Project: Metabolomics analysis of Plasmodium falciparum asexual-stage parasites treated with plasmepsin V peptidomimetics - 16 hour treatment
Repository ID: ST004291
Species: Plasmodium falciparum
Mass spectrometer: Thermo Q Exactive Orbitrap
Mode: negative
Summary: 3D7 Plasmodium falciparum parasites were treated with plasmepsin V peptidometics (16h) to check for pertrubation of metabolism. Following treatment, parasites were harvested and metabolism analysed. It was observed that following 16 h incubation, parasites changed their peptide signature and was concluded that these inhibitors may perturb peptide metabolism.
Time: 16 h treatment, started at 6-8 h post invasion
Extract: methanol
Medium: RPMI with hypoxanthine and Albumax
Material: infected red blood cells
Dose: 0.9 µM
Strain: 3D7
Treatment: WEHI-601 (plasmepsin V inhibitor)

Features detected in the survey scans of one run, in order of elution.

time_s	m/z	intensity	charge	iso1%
481	876.693	9.0e4	-	-
482	950.692	1.6e5	-	-
482	122.951	9.4e4	-	-
482	557.842	7.5e4	-	-
482	100.993	7.0e4	-	-
482	144.111	6.1e4	-	-
482	580.816	5.3e4	-	-
483	188.911	1.5e5	-	-
483	188.973	9.2e4	-	-
483	736.798	8.7e4	-	-
483	255.089	8.5e4	-	-
483	227.202	8.4e4	-	-
483	100.975	8.0e4	-	-
483	919.702	6.2e4	-	-
483	767.749	5.6e4	-	-
483	164.964	5.3e4	-	-
484	707.771	1.4e5	-	-
484	719.265	1.2e5	2	73
484	233.103	8.6e4	-	-
485	813.736	1.0e5	-	-
485	860.050	9.9e4	-	-
485	811.763	6.8e4	-	-
486	115.040	1.1e5	-	-
487	739.434	6.4e4	-	-
487	931.193	6.3e4	-	-
487	294.938	5.2e4	-	-
488	96.988	3.5e5	-	-
488	724.775	9.2e4	-	-
488	273.925	6.1e4	-	-
489	186.972	1.4e5	-	-
489	749.763	1.1e5	-	-
490	643.799	1.1e5	-	-
490	228.908	1.0e5	-	-
491	368.384	1.9e5	-	-
491	537.832	1.3e5	-	-
491	100.978	7.6e4	-	-
491	752.769	5.9e4	-	-
491	220.147	5.3e4	-	-
492	125.900	1.2e5	-	-
492	122.958	8.7e4	-	-
492	641.826	7.8e4	-	-
493	160.025	1.1e5	-	-
493	141.982	8.8e4	-	-
493	864.729	7.3e4	-	-
494	270.038	1.7e5	-	-
494	310.031	1.1e5	-	-
494	168.962	7.7e4	-	-
494	397.985	7.7e4	-	-
494	686.782	7.1e4	-	-
494	508.837	6.9e4	-	-
494	163.964	6.4e4	-	-
494	437.977	6.4e4	-	-
494	919.701	5.9e4	-	-
495	226.049	1.7e5	-	-
495	767.416	1.6e5	-	-
495	188.968	1.4e5	-	-
495	188.906	1.2e5	-	-
495	228.970	1.1e5	-	-
495	100.997	1.0e5	-	-
495	122.983	9.9e4	-	-
495	188.916	9.3e4	-	-
495	351.094	7.5e4	-	-
496	332.013	1.1e5	-	-
496	667.925	7.7e4	-	-
496	792.745	5.2e4	-	-
497	738.114	7.1e4	-	-
497	122.955	5.8e4	-	-
498	245.130	2.7e5	-	-
498	335.900	2.6e5	-	-
498	613.801	1.9e5	1	35
498	187.060	1.6e5	-	-
498	648.119	8.2e4	-	-
499	568.833	1.7e5	-	-
499	495.842	9.3e4	-	-
499	878.211	7.7e4	-	-
499	979.342	5.8e4	-	-
499	845.729	5.4e4	-	-
499	984.176	5.3e4	-	-
499	277.018	5.3e4	-	-
499	972.682	5.2e4	-	-
499	185.112	6.4e4	-	-
499	931.194	5.8e4	-	-
499	792.245	5.6e4	-	-
500	314.900	2.5e5	-	-
500	230.936	2.5e5	-	-
500	100.979	7.7e4	-	-
500	188.972	6.7e4	-	-
500	1071.979	6.3e4	-	-
500	221.155	5.9e4	-	-
501	983.675	1.7e5	-	-
501	339.200	7.2e4	-	-
501	143.035	5.6e4	-	-
502	610.824	1.1e5	-	-
502	800.771	8.0e4	-	-
502	171.139	8.0e4	-	-
502	630.834	6.1e4	-	-
503	719.264	9.8e4	-	-
503	939.705	6.8e4	-	-
503	228.894	5.9e4	-	-
503	1056.652	5.3e4	-	-
